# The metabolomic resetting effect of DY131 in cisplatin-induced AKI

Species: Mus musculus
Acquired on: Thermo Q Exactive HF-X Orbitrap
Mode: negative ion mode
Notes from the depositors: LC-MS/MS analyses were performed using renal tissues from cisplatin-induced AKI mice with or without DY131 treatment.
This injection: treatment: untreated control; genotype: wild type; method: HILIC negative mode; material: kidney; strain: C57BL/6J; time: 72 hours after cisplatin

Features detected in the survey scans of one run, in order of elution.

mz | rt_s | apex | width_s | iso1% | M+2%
741.525 | 138 | 1.0e5 | 32 | - | -
170.081 | 138 | 5.2e4 | 15 | - | -
254.175 | 138 | 4.4e4 | 13 | - | -
718.539 | 140 | 4.7e4 | 15 | - | -
219.175 | 140 | 2.7e4 | 11 | - | -
275.959 | 141 | 6.6e4 | 15 | - | -
261.007 | 141 | 5.0e4 | 17 | - | -
712.491 | 141 | 3.0e4 | 16 | - | -
250.946 | 141 | 2.3e4 | 9 | - | -
300.998 | 141 | 3.6e4 | 10 | - | -
72.008 | 141 | 3.0e4 | 39 | - | -
372.042 | 142 | 6.3e4 | 7 | - | -
103.002 | 142 | 5.7e4 | 13 | - | -
164.001 | 144 | 2.4e5 | 10 | - | -
470.854 | 144 | 1.4e5 | 15 | - | -
790.559 | 144 | 1.2e5 | 13 | - | -
820.601 | 144 | 8.0e4 | 12 | - | -
138.969 | 144 | 6.4e4 | 26 | - | -
160.024 | 144 | 3.8e4 | 21 | - | -
168.029 | 144 | 2.5e4 | 8 | - | -
714.506 | 145 | 1.2e5 | 21 | - | -
210.043 | 145 | 9.2e4 | 7 | - | -
157.122 | 146 | 1.6e5 | 69 | - | -
605.405 | 146 | 1.2e5 | 14 | 46 | -
472.852 | 146 | 1.1e5 | 16 | - | -
716.522 | 146 | 6.1e4 | 16 | - | -
474.850 | 146 | 5.2e4 | 13 | - | -
254.114 | 146 | 4.6e4 | 6 | - | -
218.067 | 146 | 3.9e4 | 31 | - | -
153.029 | 146 | 3.5e4 | 6 | - | -
323.022 | 146 | 3.0e4 | 5 | - | -
249.153 | 146 | 2.4e4 | 6 | - | -
194.081 | 146 | 2.1e4 | 7 | - | -
226.012 | 147 | 8.9e4 | 35 | - | -
744.551 | 147 | 3.5e4 | 9 | - | -
182.012 | 148 | 1.5e5 | 9 | - | -
179.037 | 148 | 1.1e5 | 26 | - | -
468.859 | 148 | 8.4e4 | 13 | - | -
239.077 | 148 | 2.1e4 | 6 | - | -
126.030 | 149 | 7.6e4 | 14 | - | -
248.079 | 150 | 1.0e5 | 11 | - | -
285.055 | 150 | 8.4e4 | 10 | - | -
283.083 | 150 | 6.8e4 | 35 | - | -
100.003 | 150 | 5.2e4 | 14 | - | -
262.056 | 150 | 2.9e4 | 11 | - | -
228.009 | 150 | 2.8e4 | 12 | - | -
121.991 | 151 | 8.0e4 | 27 | - | -
153.066 | 151 | 2.5e4 | 5 | - | -
484.276 | 151 | 2.4e4 | 7 | - | -
156.990 | 152 | 1.2e5 | 52 | - | -
324.077 | 152 | 6.6e4 | 24 | - | -
156.000 | 152 | 6.2e4 | 20 | - | -
110.024 | 152 | 6.1e4 | 6 | - | -
275.052 | 152 | 4.8e4 | 23 | - | -
276.036 | 152 | 4.2e4 | 7 | - | -
162.040 | 152 | 4.0e4 | 21 | - | -
278.987 | 152 | 2.7e4 | 11 | - | -
180.999 | 152 | 2.4e5 | 40 | - | -
88.003 | 152 | 2.3e5 | 19 | - | -
267.108 | 152 | 2.3e5 | 6 | 11 | -
145.024 | 152 | 2.1e5 | 6 | - | -
169.016 | 152 | 9.0e4 | 5 | - | -
103.039 | 152 | 6.5e4 | 16 | - | -
258.044 | 152 | 5.9e4 | 7 | - | -
124.039 | 152 | 5.8e4 | 9 | - | -
786.509 | 152 | 5.4e4 | 9 | - | -
254.014 | 152 | 5.1e4 | 9 | - | -
178.050 | 152 | 5.0e4 | 11 | - | -
241.072 | 152 | 3.8e4 | 15 | - | -
224.911 | 152 | 2.6e4 | 6 | - | -
154.025 | 153 | 2.2e5 | 8 | - | -
251.078 | 153 | 1.7e5 | 6 | - | -
226.996 | 153 | 8.3e4 | 18 | - | -
784.520 | 153 | 7.7e4 | 13 | - | -
724.484 | 153 | 6.2e4 | 10 | - | -
218.006 | 153 | 5.7e4 | 10 | - | -
259.093 | 153 | 3.5e4 | 8 | - | -
84.008 | 154 | 1.4e5 | 21 | - | -
483.272 | 154 | 1.2e5 | 15 | - | -
253.031 | 154 | 4.5e4 | 31 | - | -
281.089 | 154 | 3.0e4 | 5 | - | -
192.050 | 155 | 1.0e5 | 12 | - | -
118.040 | 155 | 7.4e4 | 20 | - | -
213.016 | 155 | 5.0e4 | 24 | - | -
202.090 | 156 | 1.8e5 | 5 | - | -
142.013 | 156 | 6.4e4 | 15 | - | -
299.098 | 157 | 1.9e5 | 7 | - | -
557.289 | 157 | 1.9e5 | 7 | - | -
323.088 | 157 | 1.8e5 | 12 | - | -
765.504 | 157 | 1.7e5 | 10 | - | -
234.061 | 157 | 1.4e5 | 11 | - | -
211.070 | 157 | 7.3e4 | 9 | - | -
172.024 | 157 | 7.2e4 | 21 | - | -
179.996 | 157 | 4.1e4 | 15 | - | -
167.118 | 157 | 3.5e4 | 12 | - | -
143.107 | 158 | 1.1e5 | 15 | - | -
807.516 | 158 | 5.7e4 | 7 | - | -
783.516 | 159 | 1.8e5 | 17 | - | -
124.606 | 159 | 1.5e5 | 6 | - | -
228.160 | 159 | 7.1e4 | 14 | - | -
